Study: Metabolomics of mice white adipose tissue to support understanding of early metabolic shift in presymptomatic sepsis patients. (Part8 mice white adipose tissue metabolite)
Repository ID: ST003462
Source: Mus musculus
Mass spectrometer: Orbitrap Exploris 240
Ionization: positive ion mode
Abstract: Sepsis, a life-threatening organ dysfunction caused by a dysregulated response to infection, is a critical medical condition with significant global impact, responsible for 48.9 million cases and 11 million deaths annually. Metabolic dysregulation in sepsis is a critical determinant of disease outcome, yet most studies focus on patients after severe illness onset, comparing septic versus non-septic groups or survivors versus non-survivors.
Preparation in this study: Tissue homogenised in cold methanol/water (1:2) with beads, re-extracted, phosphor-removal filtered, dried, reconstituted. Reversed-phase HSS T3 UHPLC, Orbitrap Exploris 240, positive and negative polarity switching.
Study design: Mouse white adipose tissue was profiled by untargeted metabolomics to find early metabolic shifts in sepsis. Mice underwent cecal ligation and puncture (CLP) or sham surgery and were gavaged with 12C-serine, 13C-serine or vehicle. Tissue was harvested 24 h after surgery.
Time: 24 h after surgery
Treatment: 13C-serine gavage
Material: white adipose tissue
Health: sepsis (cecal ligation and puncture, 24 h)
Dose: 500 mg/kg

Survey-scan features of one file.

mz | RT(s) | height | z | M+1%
132.958 | 8 | 2.1e6 | 1 | 2
117.959 | 8 | 1.4e6 | - | -
117.959 | 18 | 1.2e6 | - | -
117.959 | 21 | 1.3e6 | - | -
117.959 | 24 | 1.4e6 | - | -
117.959 | 27 | 1.4e6 | - | -
117.959 | 47 | 1.7e6 | 1 | 1
203.223 | 55 | 1.3e7 | 1 | 11
129.139 | 55 | 1.4e6 | 1 | 6
146.165 | 58 | 8.9e6 | 1 | 8
84.960 | 60 | 3.4e6 | 1 | 1
112.087 | 65 | 9.1e6 | 1 | 5
95.060 | 65 | 1.2e6 | 1 | 7
226.951 | 65 | 8.7e6 | - | -
90.977 | 65 | 5.9e6 | - | -
242.925 | 65 | 5.3e6 | - | -
158.964 | 65 | 4.9e6 | - | -
164.930 | 65 | 2.5e6 | - | -
122.925 | 65 | 1.8e6 | - | -
258.899 | 65 | 1.6e6 | - | -
180.904 | 65 | 1.6e6 | - | -
174.938 | 65 | 1.5e6 | - | -
191.077 | 65 | 1.0e6 | - | -
80.948 | 67 | 1.6e6 | - | -
203.053 | 67 | 1.1e7 | 1 | 6
198.097 | 67 | 2.1e6 | - | -
106.050 | 67 | 2.1e6 | - | -
219.026 | 67 | 1.9e6 | - | -
156.077 | 68 | 1.6e7 | 1 | 7
110.071 | 68 | 4.1e6 | 1 | 6
148.004 | 68 | 1.8e6 | - | -
170.092 | 68 | 1.6e6 | - | -
189.160 | 68 | 1.4e6 | 1 | 11
133.061 | 68 | 1.3e6 | - | -
134.045 | 68 | 1.0e6 | 1 | 5
169.986 | 68 | 9.8e5 | - | -
184.073 | 69 | 1.0e8 | 1 | 6
126.022 | 69 | 1.8e7 | 1 | 2
308.938 | 69 | 1.9e6 | - | -
206.055 | 69 | 1.3e6 | - | -
310.935 | 69 | 1.1e6 | - | -
346.912 | 69 | 1.0e6 | - | -
344.915 | 69 | 9.9e5 | - | -
90.055 | 70 | 2.6e6 | 1 | 4
84.044 | 71 | 1.0e6 | 1 | 5
147.076 | 71 | 1.5e7 | 1 | 7
130.050 | 71 | 9.2e6 | 1 | 7
120.066 | 72 | 1.3e6 | 1 | 4
175.119 | 73 | 8.0e6 | 1 | 7
120.102 | 73 | 4.1e6 | - | -
258.110 | 73 | 6.5e7 | 1 | 9
284.106 | 73 | 3.2e6 | 1 | 8
157.170 | 73 | 3.0e6 | 1 | 10
280.092 | 73 | 1.8e6 | 1 | 8
170.092 | 73 | 1.3e6 | 1 | 5
153.092 | 73 | 1.2e6 | 1 | 6
148.060 | 74 | 4.8e6 | 1 | 6
203.053 | 75 | 6.6e6 | 1 | 8
198.097 | 75 | 2.1e6 | 1 | 7
104.071 | 75 | 2.0e6 | - | -
86.060 | 75 | 1.4e6 | 1 | 6
180.087 | 75 | 1.1e6 | 1 | 7
383.116 | 75 | 1.0e6 | 1 | 21
104.107 | 77 | 1.7e8 | 1 | 0
105.110 | 77 | 9.1e6 | 1 | 2
118.086 | 77 | 6.3e7 | 1 | 0
119.090 | 77 | 3.5e6 | 1 | 8
221.186 | 77 | 2.8e6 | - | -
173.042 | 79 | 1.7e6 | 1 | 6
198.089 | 80 | 1.8e6 | 1 | 7
246.181 | 81 | 1.8e6 | - | -
204.087 | 81 | 1.7e6 | 1 | 10
113.000 | 81 | 1.6e6 | - | -
187.037 | 81 | 1.4e6 | - | -
115.037 | 83 | 1.9e6 | - | -
192.979 | 83 | 1.4e6 | - | -
69.137 | 83 | 1.7e6 | - | -
341.331 | 83 | 1.6e6 | - | -
171.169 | 84 | 4.8e8 | 1 | 8
162.112 | 84 | 1.3e8 | 1 | 8
170.163 | 84 | 5.6e6 | - | -
103.039 | 84 | 5.1e6 | 1 | 3
172.167 | 84 | 1.2e6 | - | -
202.078 | 85 | 1.9e6 | - | -
70.065 | 87 | 2.3e6 | 1 | 9
117.074 | 88 | 1.4e6 | 1 | 3
116.071 | 89 | 2.5e7 | 1 | 0
137.071 | 89 | 1.3e6 | 1 | 9
204.087 | 89 | 1.3e6 | 1 | 11
138.055 | 90 | 1.4e6 | 1 | 9
224.113 | 92 | 1.0e6 | - | -
132.077 | 93 | 8.3e7 | 1 | 0
114.066 | 93 | 6.4e6 | 1 | 4
133.080 | 93 | 3.8e6 | 1 | 18
90.055 | 93 | 3.2e6 | 1 | 3
263.146 | 93 | 1.6e6 | - | -
146.118 | 93 | 3.1e6 | - | -
118.086 | 93 | 2.1e6 | - | -
144.102 | 93 | 9.9e5 | - | -
210.061 | 95 | 1.6e6 | 1 | 7
230.096 | 96 | 6.1e6 | 1 | 9
118.086 | 99 | 1.1e6 | - | -
118.086 | 101 | 1.1e6 | - | -
203.150 | 105 | 1.7e6 | 1 | 9
80.049 | 107 | 2.5e6 | - | -
117.959 | 107 | 1.5e6 | - | -
80.049 | 109 | 6.6e7 | 1 | 0
81.053 | 109 | 3.7e6 | 1 | 2
118.086 | 109 | 3.5e6 | 1 | 5
72.081 | 109 | 3.0e6 | 1 | 5
80.049 | 110 | 5.8e7 | 1 | 0
72.081 | 111 | 1.8e6 | 1 | 8
265.112 | 113 | 1.3e6 | 1 | 13
222.112 | 113 | 1.2e6 | 1 | 15
198.209 | 113 | 6.0e6 | 2 | 25
224.128 | 114 | 8.2e6 | 1 | 13
162.076 | 116 | 3.7e6 | 1 | 8
212.113 | 118 | 3.9e6 | 1 | 11
217.068 | 118 | 2.7e6 | 1 | 11
117.959 | 128 | 1.5e6 | - | -
160.133 | 129 | 1.5e7 | 1 | 9
118.086 | 129 | 1.0e6 | - | -
117.959 | 137 | 1.6e6 | - | -
150.058 | 140 | 1.2e6 | 1 | 7
118.086 | 146 | 9.4e5 | - | -
204.123 | 147 | 3.4e7 | 1 | 10
130.050 | 157 | 1.4e6 | 1 | 7
112.051 | 200 | 1.6e6 | 1 | 5
117.959 | 227 | 1.7e6 | - | -
142.165 | 242 | 1.8e7 | 1 | 7
96.159 | 242 | 9.5e6 | 1 | 5
141.158 | 242 | 2.7e6 | - | -
95.153 | 242 | 1.4e6 | 1 | 4
118.086 | 245 | 1.1e6 | - | -
118.086 | 249 | 1.2e6 | - | -
86.096 | 250 | 1.6e6 | 1 | 7
132.102 | 250 | 2.7e6 | 1 | 7
118.086 | 253 | 1.1e6 | - | -
222.112 | 254 | 3.8e6 | 1 | 12
137.046 | 257 | 3.1e7 | 1 | 8
80.049 | 257 | 2.7e6 | 1 | 6
159.028 | 257 | 1.8e6 | 1 | 8
224.128 | 258 | 2.4e7 | 1 | 13
248.149 | 258 | 2.3e6 | 1 | 12
112.051 | 263 | 2.0e6 | 1 | 4
226.082 | 263 | 1.5e6 | 1 | 11
182.081 | 265 | 2.1e6 | 1 | 10
158.154 | 267 | 2.3e6 | 1 | 10
202.180 | 271 | 3.8e7 | 1 | 11
248.149 | 273 | 1.1e6 | 1 | 12
153.041 | 274 | 1.6e6 | 1 | 9
118.086 | 274 | 1.0e6 | - | -
236.113 | 275 | 1.1e6 | - | -
398.166 | 275 | 9.7e5 | - | -
171.149 | 277 | 1.9e7 | 1 | 10
113.035 | 277 | 2.0e6 | 1 | 4
267.059 | 277 | 1.7e6 | 1 | 9
327.682 | 282 | 5.2e6 | 2 | 36
123.055 | 284 | 4.5e7 | 1 | 6
185.165 | 284 | 4.6e6 | 1 | 11
194.118 | 286 | 7.9e6 | 1 | 12
219.712 | 287 | 3.2e6 | 2 | 25
218.139 | 287 | 3.3e6 | 1 | 12
339.059 | 289 | 1.0e6 | 1 | 13
252.159 | 292 | 1.0e6 | 1 | 14
172.133 | 294 | 1.3e6 | 1 | 10
118.086 | 294 | 9.7e5 | - | -
435.202 | 295 | 1.2e6 | 1 | 21
203.139 | 300 | 1.3e6 | 1 | 10
118.086 | 300 | 1.0e6 | - | -
137.046 | 304 | 2.8e7 | 1 | 8
269.088 | 304 | 7.7e6 | 1 | 14
291.070 | 304 | 5.0e6 | 1 | 15
537.169 | 304 | 2.9e6 | 1 | 32
262.165 | 304 | 1.8e6 | 1 | 12
307.044 | 304 | 1.4e6 | 1 | 13
559.151 | 304 | 1.3e6 | - | -
151.096 | 309 | 3.2e6 | 1 | 7
89.060 | 309 | 1.1e6 | 1 | 4
137.046 | 311 | 2.3e6 | 1 | 7
132.958 | 313 | 9.7e5 | - | -
208.133 | 314 | 1.3e6 | 1 | 13
151.096 | 315 | 1.2e6 | - | -
462.269 | 317 | 1.2e6 | 2 | 50
223.118 | 318 | 1.2e6 | 1 | 10
153.041 | 321 | 4.5e6 | 1 | 9
285.083 | 321 | 3.0e6 | 1 | 14
307.065 | 321 | 1.5e6 | 1 | 14
132.958 | 321 | 1.0e6 | - | -
268.104 | 323 | 2.2e6 | 1 | 12
98.175 | 324 | 6.4e6 | 1 | 5
97.169 | 324 | 1.0e6 | - | -
243.183 | 325 | 7.3e6 | 2 | 28
485.359 | 325 | 1.5e6 | 1 | 28
118.086 | 325 | 1.0e6 | - | -
88.112 | 328 | 2.6e6 | 1 | 6
132.958 | 330 | 1.1e6 | - | -
128.131 | 331 | 4.9e7 | 1 | 8
127.125 | 331 | 1.0e7 | 1 | 3
574.313 | 331 | 2.4e6 | 1 | 29
274.061 | 331 | 1.4e6 | 1 | 14
401.185 | 331 | 1.3e6 | 1 | 18
573.306 | 331 | 1.2e6 | - | -
746.435 | 331 | 1.1e6 | 1 | 34
156.104 | 331 | 1.1e6 | - | -
174.136 | 332 | 1.4e8 | 1 | 10
173.130 | 332 | 9.2e6 | - | -
196.118 | 332 | 3.9e6 | 1 | 9
157.110 | 332 | 2.0e6 | 1 | 12
232.154 | 332 | 2.5e6 | 1 | 11
166.086 | 334 | 1.2e7 | 1 | 10
120.081 | 334 | 7.2e6 | 1 | 8
232.154 | 337 | 2.7e6 | 1 | 12
545.305 | 338 | 3.4e6 | 3 | 84
132.958 | 338 | 1.2e6 | - | -
118.086 | 338 | 9.8e5 | - | -
243.183 | 338 | 1.1e7 | 2 | 28
485.359 | 338 | 1.6e6 | 1 | 28
316.212 | 338 | 1.6e6 | 1 | 17
302.196 | 340 | 2.8e6 | 1 | 16
195.123 | 341 | 8.3e6 | 1 | 9
118.086 | 343 | 9.7e5 | - | -
384.772 | 345 | 2.3e6 | 2 | 44
220.118 | 348 | 1.2e7 | 1 | 9
132.958 | 348 | 1.2e6 | - | -
242.100 | 348 | 1.1e6 | 1 | 10
459.256 | 349 | 1.8e6 | 2 | 51
132.958 | 353 | 1.2e6 | - | -
384.772 | 354 | 2.4e6 | 2 | 47
316.212 | 355 | 1.1e7 | 1 | 18
253.128 | 355 | 9.5e5 | 1 | 10
130.147 | 359 | 9.8e5 | 1 | 8
239.149 | 360 | 1.3e7 | 1 | 11
256.175 | 360 | 1.1e6 | 1 | 10
822.735 | 364 | 1.1e6 | 3 | 135
300.199 | 366 | 2.2e6 | 2 | 33
599.390 | 366 | 1.5e6 | 1 | 33
588.986 | 366 | 1.4e6 | 3 | 89
231.170 | 367 | 1.6e6 | 1 | 11
159.065 | 369 | 4.0e6 | 1 | 7
188.071 | 370 | 2.8e6 | - | -
205.097 | 370 | 1.4e6 | - | -
199.058 | 370 | 1.3e6 | 1 | 7
316.212 | 370 | 1.8e7 | 1 | 17
612.665 | 371 | 6.8e6 | 3 | 102
708.076 | 371 | 5.4e6 | 3 | 118
531.560 | 371 | 2.8e6 | 2 | 33
531.309 | 371 | 2.5e6 | 2 | 77
117.055 | 371 | 1.5e6 | 1 | 5
155.154 | 373 | 7.1e6 | 1 | 11
300.200 | 373 | 7.2e6 | 2 | 19
283.175 | 373 | 4.8e6 | 1 | 13
553.768 | 373 | 2.0e6 | 2 | 62
599.390 | 373 | 1.6e6 | 1 | 36
380.732 | 374 | 1.3e6 | 2 | 42
246.170 | 377 | 1.5e6 | 1 | 14
231.170 | 379 | 2.2e6 | 1 | 11
441.788 | 379 | 2.0e6 | 2 | 54
130.159 | 381 | 2.3e6 | 1 | 8
344.228 | 382 | 5.0e6 | 1 | 15
114.091 | 382 | 4.1e6 | 1 | 6
327.201 | 382 | 1.7e6 | 1 | 16
272.186 | 383 | 1.4e6 | 1 | 17
234.134 | 387 | 3.7e6 | 1 | 11
512.300 | 387 | 9.5e5 | 3 | 83
650.360 | 389 | 1.3e7 | 3 | 99
488.272 | 389 | 1.1e6 | 2 | 29
488.022 | 389 | 1.1e6 | 2 | 69
388.254 | 389 | 6.9e6 | 1 | 22
573.817 | 389 | 1.2e6 | 2 | 61
117.070 | 389 | 9.6e5 | 1 | 12
458.309 | 390 | 1.9e6 | 1 | 23
227.175 | 391 | 3.6e6 | 1 | 13
472.324 | 391 | 1.5e6 | 1 | 24
670.592 | 394 | 3.7e6 | 2 | 46
893.453 | 394 | 2.8e6 | 3 | 139
670.342 | 394 | 2.5e6 | 2 | 119
432.280 | 395 | 3.7e6 | 1 | 21
331.989 | 397 | 9.9e5 | 3 | 61
401.287 | 398 | 1.2e6 | 1 | 19
476.307 | 400 | 2.9e6 | 1 | 22
850.717 | 401 | 3.9e6 | 2 | 67
850.968 | 401 | 3.8e6 | 1 | 5
850.467 | 401 | 2.2e6 | 1 | 66
680.976 | 401 | 1.9e6 | - | -
680.776 | 401 | 1.9e6 | 1 | 6
681.177 | 401 | 1.3e6 | - | -
680.575 | 401 | 1.1e6 | 1 | 23
430.244 | 401 | 7.2e6 | 1 | 25
630.359 | 401 | 2.4e6 | 2 | 75
582.810 | 402 | 1.5e6 | 2 | 39
582.559 | 402 | 1.2e6 | 2 | 92
776.409 | 402 | 9.5e5 | 3 | 128
520.333 | 403 | 2.4e6 | 1 | 22
606.314 | 407 | 5.9e6 | 2 | 74
279.170 | 407 | 1.0e6 | - | -
733.128 | 407 | 3.7e6 | 2 | 47
732.877 | 407 | 2.1e6 | 2 | 139
564.359 | 407 | 1.7e6 | 1 | 25
698.864 | 408 | 7.6e6 | 2 | 50
699.114 | 408 | 7.3e6 | - | -
698.613 | 408 | 5.2e6 | 1 | 34
931.148 | 408 | 3.8e6 | 3 | 143
764.410 | 408 | 1.2e6 | 2 | 82
559.292 | 408 | 1.0e6 | - | -
559.493 | 408 | 9.6e5 | - | -
330.239 | 409 | 1.1e6 | - | -
703.393 | 410 | 1.6e6 | 1 | 31
608.385 | 410 | 1.2e6 | - | -
170.118 | 411 | 4.4e6 | 1 | 10
210.110 | 411 | 1.8e6 | 1 | 10
279.170 | 411 | 1.5e6 | 1 | 15
714.902 | 411 | 1.3e6 | 2 | 80
604.009 | 411 | 1.2e6 | 3 | 110
780.789 | 411 | 9.5e5 | - | -
676.389 | 411 | 9.5e5 | - | -
172.133 | 412 | 2.6e6 | 1 | 9
226.141 | 412 | 1.3e6 | 1 | 11
155.107 | 412 | 1.3e6 | - | -
159.065 | 414 | 5.4e6 | 1 | 7
236.113 | 414 | 4.0e6 | 1 | 10
267.132 | 414 | 2.1e6 | - | -
200.128 | 414 | 1.6e6 | - | -
217.107 | 415 | 9.1e6 | 1 | 11
558.289 | 415 | 1.1e6 | 2 | 53
173.081 | 415 | 9.4e5 | - | -
350.208 | 416 | 8.4e6 | 1 | 19
372.189 | 416 | 2.2e6 | - | -
837.174 | 416 | 1.6e6 | 2 | 66
837.424 | 416 | 1.5e6 | - | -
784.160 | 416 | 1.3e6 | 2 | 60
783.910 | 416 | 1.1e6 | 2 | 97
619.577 | 417 | 2.2e6 | - | -
619.326 | 417 | 1.5e6 | 2 | 113
276.181 | 417 | 1.2e6 | - | -
812.422 | 417 | 1.1e6 | 3 | 102
733.086 | 417 | 1.0e6 | 3 | 111
825.432 | 417 | 9.9e5 | 3 | 101
662.856 | 417 | 1.2e7 | 2 | 81
673.848 | 417 | 1.9e6 | 2 | 72
673.177 | 419 | 1.5e6 | - | -
672.976 | 419 | 1.3e6 | - | -
673.378 | 419 | 1.2e6 | - | -
672.775 | 419 | 9.5e5 | - | -
320.207 | 420 | 1.4e6 | - | -
826.935 | 420 | 1.2e6 | - | -
763.326 | 420 | 1.1e6 | - | -
763.402 | 420 | 9.4e5 | - | -
795.861 | 421 | 1.4e6 | - | -
795.718 | 421 | 1.3e6 | - | -
795.575 | 421 | 1.3e6 | - | -
796.004 | 421 | 9.7e5 | - | -
529.330 | 423 | 2.2e6 | 2 | 57
636.091 | 423 | 1.1e6 | 2 | 54
617.328 | 424 | 1.1e6 | 2 | 65
689.373 | 425 | 2.2e6 | 3 | 113
721.033 | 425 | 1.2e6 | 3 | 122
827.434 | 426 | 1.0e6 | 2 | 89
241.204 | 427 | 2.4e6 | 2 | 29
713.456 | 427 | 1.1e6 | - | -
845.917 | 428 | 1.9e6 | 2 | 95
352.160 | 429 | 2.4e7 | 1 | 16
357.116 | 429 | 4.4e6 | 1 | 14
159.065 | 429 | 2.3e6 | 1 | 7
669.011 | 429 | 1.5e6 | 3 | 93
564.281 | 429 | 1.3e6 | 3 | 102
275.113 | 429 | 1.3e7 | 1 | 12
392.255 | 429 | 1.1e6 | 1 | 28
229.227 | 429 | 9.8e5 | - | -
209.201 | 431 | 6.4e6 | 1 | 13
863.128 | 431 | 1.4e6 | 3 | 150
647.848 | 431 | 6.0e6 | 2 | 44
647.598 | 431 | 4.1e6 | 2 | 110
823.838 | 431 | 1.0e6 | - | -
251.185 | 433 | 2.8e6 | 1 | 13
218.211 | 433 | 4.5e6 | 1 | 12
756.629 | 433 | 1.6e6 | - | -
756.428 | 433 | 1.5e6 | - | -
756.830 | 433 | 1.1e6 | - | -
183.078 | 435 | 2.7e6 | - | -
155.047 | 435 | 1.0e6 | - | -
177.112 | 435 | 9.5e5 | - | -
791.670 | 436 | 4.4e6 | 2 | 59
791.921 | 436 | 3.7e6 | - | -
791.420 | 436 | 2.4e6 | 1 | 45
161.096 | 437 | 2.0e6 | - | -
231.207 | 437 | 1.8e6 | - | -
225.043 | 437 | 1.3e6 | - | -
211.094 | 437 | 1.1e6 | - | -
367.238 | 438 | 2.0e6 | - | -
163.133 | 439 | 1.0e7 | 1 | 8
107.070 | 439 | 4.3e6 | - | -
89.060 | 439 | 3.2e6 | - | -
172.133 | 439 | 1.8e6 | - | -
227.125 | 439 | 1.6e6 | - | -
101.096 | 439 | 1.1e6 | - | -
155.107 | 439 | 9.5e5 | - | -
600.828 | 441 | 2.5e6 | 2 | 61
198.149 | 442 | 1.1e6 | - | -
171.149 | 443 | 2.7e7 | 1 | 10
